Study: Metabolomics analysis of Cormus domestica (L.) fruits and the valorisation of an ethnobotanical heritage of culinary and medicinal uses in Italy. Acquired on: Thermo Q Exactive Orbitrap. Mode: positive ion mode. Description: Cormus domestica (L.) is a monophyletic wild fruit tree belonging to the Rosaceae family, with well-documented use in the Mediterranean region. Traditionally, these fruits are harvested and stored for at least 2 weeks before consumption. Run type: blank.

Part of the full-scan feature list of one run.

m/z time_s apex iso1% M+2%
114.9714 2 4.1e5 - -
163.9649 4 6.7e5 - -
117.9796 4 4.8e5 - -
153.0542 6 3.7e5 - -
148.9756 6 1.1e6 - -
153.0542 8 3.6e5 - -
128.0422 11 5.4e5 - -
153.0545 11 4.0e5 - -
196.1541 11 3.4e5 - -
280.2632 11 2.4e5 - -
103.0389 11 9.9e5 - -
143.0337 13 1.1e6 - -
109.0283 13 1.1e6 - -
113.0232 13 9.4e5 - -
153.0545 17 3.9e5 - -
148.9756 17 1.1e6 - -
87.0440 19 6.8e5 - -
143.0337 22 1.1e6 - -
136.9530 22 1.1e6 - -
90.9475 22 6.9e5 - -
203.0160 23 8.8e5 - -
184.9691 23 3.9e5 - -
78.9968 23 3.3e5 - -
198.9847 23 2.3e6 - -
158.0027 23 1.8e6 - -
106.9918 23 1.7e6 - -
152.9972 23 1.3e6 - -
134.0391 23 1.2e6 - -
130.0078 23 9.7e5 - -
189.0004 23 8.4e5 - -
195.0262 23 8.1e5 - -
107.0282 23 6.8e5 - -
97.0075 23 5.7e5 - -
148.0183 23 4.5e5 - -
251.0340 23 3.5e5 - -
162.0339 23 2.9e5 - -
88.9811 23 2.6e5 - -
208.9547 23 4.6e5 - -
233.0233 23 2.4e5 - -
166.9862 24 2.3e6 - -
153.0069 24 2.2e6 - -
265.0229 24 2.0e6 - -
160.9597 24 2.0e6 - -
180.9014 24 1.8e6 - -
86.9926 24 1.8e6 - -
106.9630 24 1.8e6 - -
181.0017 24 1.7e6 - -
138.9913 24 1.7e6 - -
191.0225 24 1.7e6 - -
179.9025 24 1.7e6 - -
120.0196 24 1.5e6 - -
174.9754 24 1.5e6 15 38
162.9585 24 1.4e6 - -
142.0348 24 1.3e6 - -
132.9025 24 1.3e6 - -
171.9916 24 1.2e6 - -
214.9282 24 1.1e6 - -
247.0123 24 9.6e5 - -
228.9077 24 9.0e5 - -
232.9279 24 9.0e5 - -
151.0450 24 7.2e5 - -
178.9014 24 6.3e5 - -
88.9910 24 6.3e5 - -
131.9612 24 5.6e5 - -
223.9286 24 4.6e5 - -
164.9287 24 4.5e5 - -
186.9581 24 4.4e5 - -
108.9581 24 4.4e5 - -
146.9441 24 4.4e5 - -
149.9717 24 4.1e5 - -
168.9231 24 4.1e5 - -
246.9435 24 3.2e5 - -
70.9803 24 3.2e5 - -
130.0167 24 3.0e5 - -
236.9497 24 3.0e5 - -
172.9424 24 2.9e5 - -
139.5308 24 2.8e5 - -
87.9934 24 2.8e5 - -
112.9575 24 2.6e5 - -
256.9082 24 2.6e5 - -
117.9455 24 2.6e5 - -
193.0018 24 2.5e5 - -
113.0188 24 2.0e6 - -
154.9072 24 1.9e6 - -
155.0292 24 1.8e6 - -
128.0191 24 1.7e6 - -
177.0068 24 1.7e6 - -
147.0136 24 1.3e6 - -
137.0293 24 1.1e6 - -
132.9980 24 1.0e6 - -
88.9524 24 9.2e5 - -
110.0085 24 7.7e5 - -
123.0031 24 7.1e5 - -
109.9785 24 6.8e5 - -
150.9131 24 6.5e5 - -
107.4758 24 6.5e5 - -
214.9173 24 6.2e5 - -
114.4836 24 6.2e5 - -
126.9366 24 5.8e5 - -
102.0090 24 5.7e5 - -
174.9913 24 5.6e5 - -
98.4705 24 5.1e5 - -
165.0243 24 5.0e5 - -
140.9615 24 4.5e5 - -
256.8944 24 4.4e5 - -
242.9291 24 4.0e5 - -
195.0176 24 3.8e5 - -
123.4889 24 3.1e5 - -
190.9792 24 3.0e5 - -
141.0136 24 2.1e6 - -
128.9335 24 2.9e5 - -
136.0348 24 2.5e5 - -
220.9343 25 5.8e5 - -
152.9469 25 4.8e5 - -
171.0623 25 3.9e5 - -
178.9765 25 2.4e5 - -
164.9973 26 5.8e5 - -
145.0260 26 5.5e5 - -
214.9740 26 5.2e5 - -
288.9217 26 4.4e5 - -
200.9584 26 4.2e5 - -
211.0027 26 3.8e5 - -
225.0183 26 2.8e5 - -
304.2610 26 2.7e5 - -
156.0419 26 1.3e6 12 -
142.9384 26 5.5e5 - -
80.9477 26 5.1e5 - -
413.2659 26 4.5e5 24 -
294.9387 26 4.3e5 - -
164.9203 26 3.9e5 - -
173.0782 26 1.4e6 - -
221.0419 26 8.6e5 - -
164.1280 27 1.1e6 - -
104.1068 27 9.1e5 - -
172.0940 27 5.2e5 - -
221.0245 27 3.7e5 - -
225.0342 27 3.5e5 - -
97.0283 27 1.7e6 - -
198.0970 27 1.1e6 - -
265.0229 27 9.3e5 - -
280.9954 27 7.9e5 - -
279.9874 27 5.0e5 - -
90.0912 27 4.3e5 - -
249.0453 27 3.5e5 - -
288.9893 27 3.3e5 - -
282.9957 27 2.8e5 - -
274.9316 27 2.7e5 - -
180.0864 27 1.3e6 - -
106.0861 27 1.1e6 - -
153.0537 27 3.4e5 - -
227.9380 28 4.0e5 - -
150.1123 28 3.0e5 - -
104.0705 28 2.5e5 - -
74.0963 28 2.0e6 - -
127.0725 28 1.3e6 - -
143.0337 28 1.1e6 - -
115.0365 29 6.8e5 - -
365.1052 29 5.8e5 - -
152.0471 29 2.3e6 - -
116.0705 29 1.2e6 - -
136.0616 29 7.6e5 - -
154.0441 29 7.0e5 - -
224.1278 29 6.0e5 - -
144.1018 29 5.1e5 - -
88.1119 29 1.6e6 - -
98.9840 29 1.1e6 - -
123.0551 29 1.1e6 - -
122.9738 29 1.0e6 - -
108.0806 29 7.6e5 - -
124.0392 29 7.5e5 - -
222.1122 29 7.4e5 - -
210.1122 29 7.1e5 - -
138.0912 29 7.0e5 - -
113.0344 29 5.7e5 - -
172.1329 29 5.3e5 - -
139.0500 29 5.2e5 - -
139.0388 29 5.1e5 - -
132.1018 29 4.9e5 - -
86.0963 29 4.5e5 - -
128.0705 29 4.4e5 - -
130.0861 29 4.3e5 - -
114.0549 29 4.2e5 - -
166.0861 29 4.1e5 - -
133.0606 29 3.9e5 - -
163.1226 29 3.7e5 - -
86.0599 29 3.6e5 - -
110.0600 29 3.4e5 - -
168.1017 29 3.2e5 - -
152.0564 29 3.2e5 - -
170.1173 29 3.2e5 - -
135.0438 29 3.1e5 - -
130.1225 29 3.0e5 - -
146.1173 29 2.8e5 - -
179.1175 29 2.7e5 - -
236.1278 29 2.5e5 - -
136.1119 30 2.0e6 - -
210.1486 30 7.5e5 - -
146.1538 30 5.9e5 - -
138.0548 30 5.2e5 - -
152.1068 30 4.4e5 - -
